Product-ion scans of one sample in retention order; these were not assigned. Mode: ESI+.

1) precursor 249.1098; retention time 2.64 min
x 249.109, abundance 999
x 231.053, abundance 330
x 213.043, abundance 143
x 157.887, abundance 72
x 140.033, abundance 65

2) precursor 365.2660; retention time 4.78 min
x 365.267, abundance 999
x 101.886, abundance 78
x 188.102, abundance 71
x 91.952, abundance 64
x 70.883, abundance 54

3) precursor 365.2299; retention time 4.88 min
x 365.230, abundance 999
x 121.031, abundance 66
x 120.993, abundance 65
x 53.080, abundance 58

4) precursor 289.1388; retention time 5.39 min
x 90.977, abundance 999
x 289.139, abundance 441
x 220.935, abundance 290
x 175.047, abundance 65
x 96.906, abundance 49

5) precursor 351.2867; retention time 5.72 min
x 351.287, abundance 999
x 293.136, abundance 88
x 123.041, abundance 48
x 90.976, abundance 44

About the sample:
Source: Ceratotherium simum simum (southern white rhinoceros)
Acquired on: Q Exactive
Method: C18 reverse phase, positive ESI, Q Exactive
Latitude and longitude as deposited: 32.88 N, 117.23 W
Material: feces
Setting: zoo
Extract: methanol-water (1:1)
Health: healthy
Sex: female
Study: SD Zoo - Rhino fecal samples 2019
Keywords: Rhino, fecal
Repository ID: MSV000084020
